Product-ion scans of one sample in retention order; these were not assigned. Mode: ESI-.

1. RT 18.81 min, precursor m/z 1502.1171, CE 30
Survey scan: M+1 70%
• m/z:91.8083; intensity:15
• m/z:140.0115; intensity:5
• m/z:163.2845; intensity:3
• m/z:255.2328; intensity:43
• m/z:281.2486; intensity:100
• m/z:393.3381; intensity:4
• m/z:441.5387; intensity:3
• m/z:450.6798; intensity:3
• m/z:529.9627; intensity:4
• m/z:716.5262; intensity:23

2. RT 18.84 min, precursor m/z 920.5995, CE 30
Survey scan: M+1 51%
• m/z:78.9591; intensity:5
• m/z:152.9957; intensity:28
• m/z:283.2642; intensity:100
• m/z:310.0658; intensity:5
• m/z:315.1396; intensity:5
• m/z:322.1186; intensity:5
• m/z:329.2479; intensity:10
• m/z:330.8631; intensity:6
• m/z:419.2567; intensity:10
• m/z:920.5911; intensity:22

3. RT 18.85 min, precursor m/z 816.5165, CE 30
• m/z:78.9590; intensity:44
• m/z:152.9964; intensity:30
• m/z:279.2332; intensity:39
• m/z:283.2666; intensity:13
• m/z:285.2591; intensity:42
• m/z:309.2802; intensity:97
• m/z:327.2331; intensity:50
• m/z:329.2486; intensity:100
• m/z:436.2834; intensity:43
• m/z:748.5298; intensity:72

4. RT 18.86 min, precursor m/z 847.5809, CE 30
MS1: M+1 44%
• m/z:56.0202; intensity:1
• m/z:61.9880; intensity:100
• m/z:79.1149; intensity:1
• m/z:90.0938; intensity:1
• m/z:98.0563; intensity:2
• m/z:99.9448; intensity:1
• m/z:279.2343; intensity:2
• m/z:770.5685; intensity:3
• m/z:836.7521; intensity:2

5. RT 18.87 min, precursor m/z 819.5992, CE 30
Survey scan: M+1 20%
• m/z:168.0429; intensity:7
• m/z:224.0701; intensity:5
• m/z:269.2485; intensity:41
• m/z:270.2526; intensity:24
• m/z:279.2328; intensity:100
• m/z:281.2478; intensity:87
• m/z:282.2517; intensity:60
• m/z:283.2639; intensity:41
• m/z:759.5696; intensity:30
• m/z:770.5618; intensity:17

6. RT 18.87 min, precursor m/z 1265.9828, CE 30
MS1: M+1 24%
• m/z:53.0294; intensity:77
• m/z:87.9531; intensity:89
• m/z:96.0585; intensity:89
• m/z:624.8784; intensity:92
• m/z:674.2906; intensity:100

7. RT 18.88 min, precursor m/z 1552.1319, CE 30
• m/z:78.9590; intensity:5
• m/z:140.0115; intensity:10
• m/z:196.0379; intensity:7
• m/z:259.2432; intensity:8
• m/z:283.2641; intensity:70
• m/z:284.2675; intensity:17
• m/z:303.2329; intensity:100
• m/z:304.2366; intensity:24
• m/z:766.5405; intensity:24
• m/z:767.5444; intensity:22

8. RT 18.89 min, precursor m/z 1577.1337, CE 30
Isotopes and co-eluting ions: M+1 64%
• m/z:78.9590; intensity:9
• m/z:91.8074; intensity:36
• m/z:283.2649; intensity:100
• m/z:284.2682; intensity:30
• m/z:303.2324; intensity:55
• m/z:304.2345; intensity:11
• m/z:327.2326; intensity:41
• m/z:493.2964; intensity:8
• m/z:791.5359; intensity:12
• m/z:852.2466; intensity:11

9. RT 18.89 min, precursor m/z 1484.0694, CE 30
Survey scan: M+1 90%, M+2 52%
• m/z:140.0116; intensity:9
• m/z:196.0378; intensity:4
• m/z:255.2334; intensity:41
• m/z:259.2438; intensity:8
• m/z:281.2484; intensity:100
• m/z:283.2641; intensity:57
• m/z:303.2330; intensity:86
• m/z:480.3064; intensity:4
• m/z:716.5233; intensity:24
• m/z:766.5394; intensity:26

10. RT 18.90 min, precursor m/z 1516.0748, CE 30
• m/z:283.2641; intensity:95
• m/z:303.2330; intensity:100
• m/z:304.2362; intensity:45
• m/z:329.2480; intensity:53
• m/z:330.2515; intensity:12
• m/z:748.5201; intensity:17
• m/z:749.5254; intensity:16
• m/z:766.5325; intensity:12
• m/z:767.5417; intensity:12
• m/z:1148.2252; intensity:14

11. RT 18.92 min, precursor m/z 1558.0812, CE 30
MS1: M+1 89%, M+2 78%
• m/z:91.8078; intensity:46
• m/z:196.0369; intensity:7
• m/z:259.2422; intensity:6
• m/z:283.2656; intensity:100
• m/z:303.2328; intensity:87
• m/z:327.2325; intensity:26
• m/z:480.3063; intensity:12
• m/z:766.5301; intensity:22
• m/z:790.5320; intensity:43
• m/z:1396.1178; intensity:7

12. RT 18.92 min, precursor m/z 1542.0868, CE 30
• m/z:91.8052; intensity:14
• m/z:91.8102; intensity:17
• m/z:196.0384; intensity:11
• m/z:283.2645; intensity:46
• m/z:303.2339; intensity:100
• m/z:329.2497; intensity:63
• m/z:600.5350; intensity:10
• m/z:711.9374; intensity:10
• m/z:766.5356; intensity:35
• m/z:774.5363; intensity:36

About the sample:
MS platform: Thermo Q Exactive Orbitrap
Preparation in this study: Heart tissue (15 mg) extracted with 90% isopropanol, dried, reconstituted in acetonitrile/isopropanol/water with Splash Lipidomix standards. C18 reversed-phase UHPLC, Q Exactive Orbitrap, data-dependent MS/MS, positive and negative mode in separate runs.
Sample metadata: run type: pooled QC; method: negative mode; genotype: CHCHD10 S55L Het; material: Heart; chromatography: Reversed phase; Imtakt Cadenza CD-C18 (150 x 2.1mm, 3um)
Study: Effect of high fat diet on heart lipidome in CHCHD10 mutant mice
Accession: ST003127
